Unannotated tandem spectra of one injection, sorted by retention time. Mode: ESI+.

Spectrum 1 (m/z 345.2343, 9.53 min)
LESS ABUNDANT (10–40 %) | 343.219; 325.199; 187.064; 134.101; 204.138; 327.183; 189.090; 120.013; 184.118; 245.090; 143.080; 207.213; 243.133; 257.080; 265.197; 163.066; 286.069; 198.993; 220.156; 143.102; 183.103; 242.192; 278.140; 129.071; 240.230; 294.178; 302.147
ABUNDANT (> 40 %) | 345.236

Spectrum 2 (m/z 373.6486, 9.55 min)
LESS ABUNDANT (10–40 %) | 337.256; 234.107; 149.060; 221.149; 161.132; 253.123; 227.101; 244.125; 135.115; 245.113; 264.122; 184.037; 319.249; 355.255; 108.040; 186.031; 222.106; 123.080
ABUNDANT (> 40 %) | 109.062; 252.120; 123.043; 183.030; 241.118; 223.119; 282.135; 141.022; 97.062; 243.117

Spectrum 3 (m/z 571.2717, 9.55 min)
LESS ABUNDANT (10–40 %) | 166.082; 458.190; 255.060; 112.072; 345.107; 336.154; 225.047; 251.065; 459.193; 569.247; 226.054; 315.103; 140.105; 311.142; 568.249; 161.057; 166.118; 339.136; 346.103; 149.021
ABUNDANT (> 40 %) | 486.185; 338.131; 373.105; 310.140; 487.182; 201.049; 192.100; 401.095

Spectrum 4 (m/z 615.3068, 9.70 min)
LOW ABUNDANCE (≤ 10 %) | 344.213; 311.135; 180.096; 345.231; 301.154; 347.245; 294.208; 319.210; 280.145; 279.142; 346.233; 149.074; 283.177; 363.208; 312.129
LESS ABUNDANT (10–40 %) | 327.163; 320.252; 316.164; 318.206; 293.203; 203.084; 148.070; 615.307; 328.167
ABUNDANT (> 40 %) | 315.163; 202.080; 317.203; 321.235

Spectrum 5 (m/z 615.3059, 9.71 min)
LOW ABUNDANCE (≤ 10 %) | 345.232; 319.201; 323.132; 347.248; 343.224; 322.250; 230.142; 144.073; 355.203; 140.066; 180.098; 312.142; 335.249; 301.145
LESS ABUNDANT (10–40 %) | 311.132; 148.071; 318.206; 293.203; 316.166; 615.304; 203.083; 328.168
ABUNDANT (> 40 %) | 315.163; 321.235; 202.080; 317.203; 320.252; 327.164

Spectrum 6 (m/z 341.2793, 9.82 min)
LESS ABUNDANT (10–40 %) | 173.132; 201.161; 145.099; 133.098; 149.130; 269.306; 161.127; 229.193; 187.146; 137.094; 95.083; 267.197; 199.140; 185.131; 203.172; 324.274; 131.086
ABUNDANT (> 40 %) | 213.159; 323.266; 147.115; 215.176; 105.069; 135.116; 175.142; 107.086; 159.114; 227.176; 121.097

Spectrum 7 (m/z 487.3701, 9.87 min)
LOW ABUNDANCE (≤ 10 %) | 485.781; 322.263; 216.109; 268.148; 291.105; 341.220; 469.354; 243.189; 412.259; 419.166; 435.315; 284.160; 201.122; 117.070; 186.082; 445.310; 121.063; 151.147; 467.338; 470.376; 189.162
LESS ABUNDANT (10–40 %) | 485.345; 161.129; 485.281; 107.085; 149.128; 165.092
ABUNDANT (> 40 %) | 487.370

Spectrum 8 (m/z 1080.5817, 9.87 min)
LOW ABUNDANCE (≤ 10 %) | 133.104; 713.503; 647.251; 666.225; 508.666; 312.069; 362.264; 1060.904; 155.076; 875.040; 327.156; 376.120; 406.181; 825.323; 340.180; 513.330; 522.245; 612.300; 699.739; 378.116; 665.866; 321.236; 389.208; 640.296
LESS ABUNDANT (10–40 %) | 337.206; 371.207; 706.385
ABUNDANT (> 40 %) | 1080.584

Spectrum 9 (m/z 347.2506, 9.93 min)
LESS ABUNDANT (10–40 %) | 345.229; 121.098; 275.144; 332.292; 231.982; 179.138; 165.126; 276.159; 187.146; 241.068; 202.033; 126.032; 299.156; 147.108; 239.134; 205.056; 216.121; 253.109; 209.127; 254.087; 109.099; 218.200; 121.034; 149.129; 327.185; 158.102; 221.202
ABUNDANT (> 40 %) | 347.252

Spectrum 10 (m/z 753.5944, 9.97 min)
LOW ABUNDANCE (≤ 10 %) | 135.115; 263.197; 177.161; 181.120; 245.223; 209.150; 223.165; 342.284; 205.156; 189.160; 169.120; 203.176; 217.192; 231.205; 277.212; 191.176; 121.099; 235.165; 324.271; 361.298
LESS ABUNDANT (10–40 %) | 360.294; 341.280; 323.268; 149.131; 195.135; 249.181; 163.145
ABUNDANT (> 40 %) | 359.291

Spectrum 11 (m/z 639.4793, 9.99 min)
LESS ABUNDANT (10–40 %) | 319.218; 351.242; 359.292; 361.288; 349.270; 331.254; 335.126; 316.169; 239.130; 439.311; 261.279; 308.225; 255.197; 276.145; 637.254; 361.215; 197.114; 105.075; 121.100; 258.140; 157.121; 358.224; 245.143; 415.232; 433.260; 462.311
ABUNDANT (> 40 %) | 275.149; 257.135

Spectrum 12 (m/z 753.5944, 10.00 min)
LOW ABUNDANCE (≤ 10 %) | 163.146; 249.182; 263.197; 135.115; 177.160; 209.151; 223.166; 181.120; 245.223; 191.176; 235.166; 342.283; 361.295; 205.156; 169.120; 277.212; 203.177; 109.100; 189.161; 237.181
LESS ABUNDANT (10–40 %) | 360.294; 341.280; 149.130; 195.135; 323.269
ABUNDANT (> 40 %) | 359.291

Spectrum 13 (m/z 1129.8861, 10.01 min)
LOW ABUNDANCE (≤ 10 %) | 323.269; 342.283; 149.130; 249.182; 163.146; 195.135; 361.296; 177.161; 209.150; 263.197; 223.166; 169.120
LESS ABUNDANT (10–40 %) | 360.294; 341.280
ABUNDANT (> 40 %) | 359.293

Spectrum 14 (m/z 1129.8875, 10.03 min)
LOW ABUNDANCE (≤ 10 %) | 323.269; 342.284
LESS ABUNDANT (10–40 %) | 360.294; 341.280
ABUNDANT (> 40 %) | 359.292

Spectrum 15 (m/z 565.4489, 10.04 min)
LOW ABUNDANCE (≤ 10 %) | 137.132; 324.276; 133.098; 164.148; 109.100
LESS ABUNDANT (10–40 %) | 163.147; 135.115; 341.278; 195.135; 360.293; 249.182; 323.269; 191.177; 107.084; 151.110; 189.162; 95.085; 245.220; 209.151; 235.166; 177.163; 223.168; 181.119; 121.099; 277.213; 361.295
ABUNDANT (> 40 %) | 359.290; 149.130

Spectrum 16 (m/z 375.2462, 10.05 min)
LOW ABUNDANCE (≤ 10 %) | 161.125; 109.097; 107.081; 229.196; 189.168; 257.131; 359.294; 341.279; 159.118; 347.252; 181.115; 356.266; 337.233; 373.262; 149.133; 211.254; 187.149; 252.179; 249.180; 324.387; 131.088; 147.122; 287.059; 317.184; 146.102; 152.060
LESS ABUNDANT (10–40 %) | 135.110
ABUNDANT (> 40 %) | 375.245

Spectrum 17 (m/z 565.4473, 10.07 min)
LESS ABUNDANT (10–40 %) | 181.116; 360.299; 95.085; 135.114; 149.131; 163.148; 177.156; 221.154; 151.107; 209.148; 187.139; 263.199; 121.098; 341.280; 563.361; 133.100; 167.099; 152.108; 201.170; 150.134; 107.083; 137.130; 205.191; 191.139; 323.264; 109.099
ABUNDANT (> 40 %) | 359.292; 195.135

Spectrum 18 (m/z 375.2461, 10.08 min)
LOW ABUNDANCE (≤ 10 %) | 245.221; 257.151; 163.148; 145.098; 147.067; 211.158; 286.221; 372.217; 60.075; 105.067; 115.008; 153.135; 197.104; 282.123; 353.196; 131.004; 97.067; 185.131; 164.149; 189.153
LESS ABUNDANT (10–40 %) | 373.260; 275.147; 135.117; 271.100; 263.239; 149.096; 120.090
ABUNDANT (> 40 %) | 375.244

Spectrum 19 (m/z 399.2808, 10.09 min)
LESS ABUNDANT (10–40 %) | 175.146; 360.292; 263.199; 213.161; 107.084; 151.109; 324.271; 201.160; 159.116; 249.179; 221.151; 119.086; 217.192; 209.151
ABUNDANT (> 40 %) | 135.115; 149.130; 163.145; 359.290; 323.269; 109.100; 187.147; 189.160; 161.130; 121.099; 147.114; 203.176; 195.136; 133.099

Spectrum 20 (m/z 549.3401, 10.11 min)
LOW ABUNDANCE (≤ 10 %) | 229.167; 181.101; 259.164
LESS ABUNDANT (10–40 %) | 258.163; 180.099
ABUNDANT (> 40 %) | 257.161

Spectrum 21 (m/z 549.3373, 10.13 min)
LOW ABUNDANCE (≤ 10 %) | 229.167; 422.239
LESS ABUNDANT (10–40 %) | 258.164; 180.099
ABUNDANT (> 40 %) | 257.161

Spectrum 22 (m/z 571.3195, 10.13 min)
LOW ABUNDANCE (≤ 10 %) | 293.202; 175.141; 569.364; 149.094; 317.169; 315.250; 498.293; 280.147; 233.055; 257.159; 283.174; 303.158; 497.275; 204.095; 318.141; 412.212; 277.214; 275.215; 53.010
LESS ABUNDANT (10–40 %) | 203.085; 148.073; 316.167; 571.311; 328.159; 184.069
ABUNDANT (> 40 %) | 202.080; 315.164; 327.163

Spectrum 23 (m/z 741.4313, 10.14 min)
LOW ABUNDANCE (≤ 10 %) | 319.223; 345.215; 455.301; 353.160; 339.222; 683.432; 359.283; 393.226; 415.242; 363.197; 186.999; 178.105; 365.092; 422.319; 269.099; 301.706; 340.209; 368.285; 189.166; 307.182; 344.199; 344.291; 353.236; 395.132; 408.383; 502.173; 697.485
ABUNDANT (> 40 %) | 741.432

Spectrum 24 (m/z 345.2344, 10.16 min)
LESS ABUNDANT (10–40 %) | 166.087; 95.084; 343.215; 103.055; 149.057; 275.150; 123.116; 148.110; 202.172; 345.237; 146.100; 267.136; 182.071; 197.127; 219.136; 241.006; 246.112; 109.104; 124.124; 164.109; 93.071; 224.118; 50.968; 286.022; 143.085; 162.985; 277.197
ABUNDANT (> 40 %) | 120.078

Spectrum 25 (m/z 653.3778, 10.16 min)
LOW ABUNDANCE (≤ 10 %) | 345.236; 433.253; 451.263; 415.246; 595.379; 357.227; 596.380; 346.240; 317.200; 227.130; 651.480; 343.219; 320.230; 650.425; 275.165; 635.406; 341.195; 375.244; 486.274; 351.150; 650.373; 355.260; 531.306; 397.246; 287.146; 651.341
LESS ABUNDANT (10–40 %) | 319.218
ABUNDANT (> 40 %) | 653.378

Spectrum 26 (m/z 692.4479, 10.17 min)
LESS ABUNDANT (10–40 %) | 248.199; 292.230; 692.454; 133.085; 175.095; 317.249; 235.114; 393.292; 391.242; 149.130; 332.111; 307.137; 121.063; 261.250; 319.216; 357.235; 165.086; 357.272; 180.104; 371.196; 361.264; 119.070; 273.215; 315.231; 417.232
ABUNDANT (> 40 %) | 103.037; 291.227; 247.200

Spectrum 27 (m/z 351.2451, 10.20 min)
LESS ABUNDANT (10–40 %) | 289.248; 189.161; 160.093; 177.130; 243.217; 239.130; 175.112; 145.096; 158.953; 167.138; 159.093; 91.054; 228.051; 251.183; 110.055; 132.046; 186.198; 293.129; 120.085; 166.084; 315.158; 349.161; 149.084; 222.106; 275.147; 117.074; 283.303
ABUNDANT (> 40 %) | 351.246

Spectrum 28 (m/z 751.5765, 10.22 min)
LOW ABUNDANCE (≤ 10 %) | 376.286; 340.267; 161.130; 135.114; 321.253; 175.145; 147.114; 181.120; 149.129; 229.155; 209.151; 195.134; 275.196; 221.150
LESS ABUNDANT (10–40 %) | 375.284; 339.263; 358.277; 359.287
ABUNDANT (> 40 %) | 357.274

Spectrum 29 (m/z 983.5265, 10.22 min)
LOW ABUNDANCE (≤ 10 %) | 397.260; 523.321; 357.264; 398.263; 457.323; 358.216; 503.334; 309.969; 450.193; 939.469; 523.272; 125.063; 149.125; 748.623; 756.327; 299.132; 400.217; 642.843; 971.226; 540.307; 797.360; 968.452; 456.351; 825.468; 185.039; 411.719; 645.815
ABUNDANT (> 40 %) | 983.528

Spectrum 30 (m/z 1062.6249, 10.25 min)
LOW ABUNDANCE (≤ 10 %) | 397.268; 398.267; 584.374; 666.838; 1041.619; 357.279; 687.301; 896.770; 498.207; 587.218; 448.255; 511.162; 1034.582; 1045.719; 127.056; 486.186; 1061.066; 729.692; 997.091; 450.223; 493.502; 806.439; 509.738; 982.290; 219.138; 268.135; 339.271
ABUNDANT (> 40 %) | 1062.624

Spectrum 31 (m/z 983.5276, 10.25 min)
LOW ABUNDANCE (≤ 10 %) | 397.267; 433.325; 289.218; 434.329; 787.503; 375.286; 613.428; 788.505; 455.298; 357.270; 419.256; 742.506; 611.347; 398.268; 450.276; 435.323; 339.265; 816.491; 431.242; 793.507; 269.125; 441.706; 399.259; 404.204; 600.358; 422.657; 483.326
ABUNDANT (> 40 %) | 983.529

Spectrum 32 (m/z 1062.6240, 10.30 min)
LOW ABUNDANCE (≤ 10 %) | 509.227; 397.273; 399.232; 315.176; 734.792; 387.989; 752.741; 459.184; 684.278; 358.284; 631.454; 1058.641; 447.297; 233.125; 579.264; 677.395; 731.375; 297.166; 455.339; 327.210; 364.132; 635.456; 64.968; 263.062; 264.243; 408.439; 715.613
ABUNDANT (> 40 %) | 1062.624

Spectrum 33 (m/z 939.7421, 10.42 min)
LOW ABUNDANCE (≤ 10 %) | 641.485; 358.231; 376.239; 340.218
LESS ABUNDANT (10–40 %) | 357.227; 339.217; 375.237
ABUNDANT (> 40 %) | 639.480; 640.481

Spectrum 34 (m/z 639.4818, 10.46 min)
LOW ABUNDANCE (≤ 10 %) | 342.204; 327.221; 328.235; 355.225; 637.411; 338.268; 325.259; 324.251; 109.106; 348.240
LESS ABUNDANT (10–40 %) | 639.480; 337.267; 340.218; 323.248; 321.204; 358.232; 341.207; 335.238; 359.234; 322.213; 337.170; 376.239; 336.253; 301.137; 343.220
ABUNDANT (> 40 %) | 339.216; 357.225; 375.237

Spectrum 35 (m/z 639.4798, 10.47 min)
LOW ABUNDANCE (≤ 10 %) | 357.288; 345.233; 337.175; 637.413; 337.211; 359.247; 361.228; 339.129; 343.216; 328.232; 365.178
LESS ABUNDANT (10–40 %) | 639.485; 336.252; 301.138; 327.224; 335.251; 341.204; 338.268; 323.250; 324.256; 321.205; 340.217; 358.233; 376.242
ABUNDANT (> 40 %) | 339.216; 357.227; 375.237; 337.266

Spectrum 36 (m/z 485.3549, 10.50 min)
LOW ABUNDANCE (≤ 10 %) | 357.229; 339.214; 322.275; 199.067; 321.191; 197.111; 187.069; 375.230; 162.000; 358.182; 149.130; 483.344; 110.101; 132.100; 313.173; 482.368; 209.090; 111.866; 188.168; 209.144; 247.227; 164.142; 262.164; 466.342; 241.111; 205.085
LESS ABUNDANT (10–40 %) | 321.272
ABUNDANT (> 40 %) | 485.355

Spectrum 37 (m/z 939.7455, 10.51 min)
LOW ABUNDANCE (≤ 10 %) | 641.490; 358.229; 340.222; 343.220; 638.464; 376.240; 373.220; 355.214
LESS ABUNDANT (10–40 %) | 339.216; 375.240; 637.465
ABUNDANT (> 40 %) | 639.481; 357.227; 640.483

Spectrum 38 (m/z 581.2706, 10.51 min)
LOW ABUNDANCE (≤ 10 %) | 539.286; 508.243; 581.279; 450.250; 323.243; 579.243; 436.229; 491.276; 449.233; 301.147; 509.243; 279.195; 523.266
LESS ABUNDANT (10–40 %) | 522.261
ABUNDANT (> 40 %) | 537.280; 538.281

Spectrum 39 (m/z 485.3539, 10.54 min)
LOW ABUNDANCE (≤ 10 %) | 322.281; 482.357; 291.266; 195.126; 95.084; 193.120; 173.091; 186.062; 188.058; 257.234; 136.074; 483.352; 187.076; 317.247; 339.223; 135.125; 323.192; 321.337; 366.202; 121.094; 215.169; 257.186; 338.198; 167.104; 191.157; 245.178
LESS ABUNDANT (10–40 %) | 321.272
ABUNDANT (> 40 %) | 485.355

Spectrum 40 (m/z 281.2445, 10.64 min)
LESS ABUNDANT (10–40 %) | 209.105; 217.117; 153.128; 107.084; 123.112; 202.100; 231.138; 216.113; 150.026; 210.110; 149.131; 135.114; 187.079; 195.171; 181.154; 230.098; 163.147; 247.132; 196.111; 201.035; 120.082; 124.078; 214.098; 109.100
ABUNDANT (> 40 %) | 149.022; 224.128; 254.136; 121.101

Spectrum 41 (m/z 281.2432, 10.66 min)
LESS ABUNDANT (10–40 %) | 109.101; 224.127; 121.097; 107.086; 135.117; 91.055; 95.085; 195.091; 233.136; 97.063; 123.114; 209.105; 177.164; 183.906; 180.103; 125.096; 216.106; 163.144; 223.129; 113.096; 147.107; 179.135
ABUNDANT (> 40 %) | 217.118; 254.139; 149.021; 210.114; 149.131; 231.132

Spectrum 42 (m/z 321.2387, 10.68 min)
LOW ABUNDANCE (≤ 10 %) | 159.112; 145.097; 95.086; 171.117; 175.145; 119.085; 299.181; 121.105; 161.127; 147.116; 97.065; 183.935; 121.043; 45.979; 299.064; 173.135; 192.139; 225.155; 263.262; 160.126; 126.067; 168.075; 185.127; 190.097; 105.066
LESS ABUNDANT (10–40 %) | 135.116; 133.102
ABUNDANT (> 40 %) | 321.237

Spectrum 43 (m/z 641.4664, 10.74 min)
LOW ABUNDANCE (≤ 10 %) | 141.126; 281.241; 321.238; 236.161; 245.226; 135.113; 300.257; 323.289; 345.229; 263.234; 341.204; 253.248; 282.245; 147.118; 161.126; 179.140; 305.275
LESS ABUNDANT (10–40 %) | 299.254; 349.270; 344.222; 350.274
ABUNDANT (> 40 %) | 343.218

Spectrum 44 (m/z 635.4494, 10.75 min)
LOW ABUNDANCE (≤ 10 %) | 253.250; 357.218; 337.265; 338.214; 335.241; 323.289; 339.242; 281.247; 135.116; 327.229; 339.206; 335.130; 133.095; 564.264; 245.219; 335.225; 305.275; 211.147
LESS ABUNDANT (10–40 %) | 373.222; 635.445; 356.218; 328.220; 374.229; 299.258; 322.236
ABUNDANT (> 40 %) | 355.210; 321.238; 337.204

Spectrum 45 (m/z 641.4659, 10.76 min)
LOW ABUNDANCE (≤ 10 %) | 253.248; 345.224; 263.233; 341.200; 149.128; 281.248; 300.260; 141.127; 245.219; 287.272; 350.272; 123.114; 236.163; 95.083; 179.140; 276.190
LESS ABUNDANT (10–40 %) | 344.221; 349.268; 299.255; 321.236
ABUNDANT (> 40 %) | 343.218

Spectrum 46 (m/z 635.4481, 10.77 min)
LOW ABUNDANCE (≤ 10 %) | 339.189; 335.255; 335.215; 328.237; 373.280; 633.405; 299.255; 335.120; 323.284; 333.232; 327.221; 245.176; 335.189; 337.108; 151.115; 263.230; 341.202; 233.222; 348.234
LESS ABUNDANT (10–40 %) | 635.452; 356.212; 338.205; 374.228; 322.239
ABUNDANT (> 40 %) | 355.211; 337.204; 373.220; 321.235

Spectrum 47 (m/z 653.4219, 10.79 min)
LOW ABUNDANCE (≤ 10 %) | 189.006; 174.989; 217.080; 177.002; 651.474; 309.107
LESS ABUNDANT (10–40 %) | 353.175; 271.080; 215.054; 321.236; 375.182; 355.175; 374.183; 653.418; 285.090; 357.171; 391.191; 299.110; 170.995; 370.183; 354.179; 289.093; 273.073; 372.181; 297.091; 187.024
ABUNDANT (> 40 %) | 371.183; 373.183

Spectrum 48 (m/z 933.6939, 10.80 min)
LOW ABUNDANCE (≤ 10 %) | 373.219; 637.452; 638.453; 356.217; 357.214; 343.217; 635.548
LESS ABUNDANT (10–40 %) | 636.452; 355.212; 337.203
ABUNDANT (> 40 %) | 635.448

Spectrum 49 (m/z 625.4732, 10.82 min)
LOW ABUNDANCE (≤ 10 %) | 323.242; 329.235; 622.027; 324.242; 325.211; 325.172; 623.027
LESS ABUNDANT (10–40 %) | 321.235; 328.228; 322.241
ABUNDANT (> 40 %) | 327.225

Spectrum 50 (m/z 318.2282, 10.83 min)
LESS ABUNDANT (10–40 %) | 252.114; 142.122; 93.069; 95.086; 199.058; 219.200; 273.145; 250.132; 139.147
ABUNDANT (> 40 %) | 141.127; 165.090; 107.085; 253.245; 133.095; 123.116; 281.248; 109.101; 121.098; 119.084; 151.042; 169.153; 151.148; 264.235; 254.247; 137.096; 165.120; 147.115; 222.110

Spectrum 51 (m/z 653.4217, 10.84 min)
LESS ABUNDANT (10–40 %) | 355.166; 374.187; 271.081; 203.012; 353.171; 357.232; 357.197; 215.055; 355.221; 257.054; 356.169; 298.104; 389.195; 653.430; 358.240; 289.087; 185.008; 651.438; 370.192; 255.083; 388.197; 651.393; 175.001
ABUNDANT (> 40 %) | 371.183; 373.184; 321.234; 372.184; 375.176

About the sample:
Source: Homo sapiens
MS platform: maXis
Study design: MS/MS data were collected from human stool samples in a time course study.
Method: maXis instrument, MS/MS
Material: stool
Dataset: Human Stool Study from Human Stool
MassIVE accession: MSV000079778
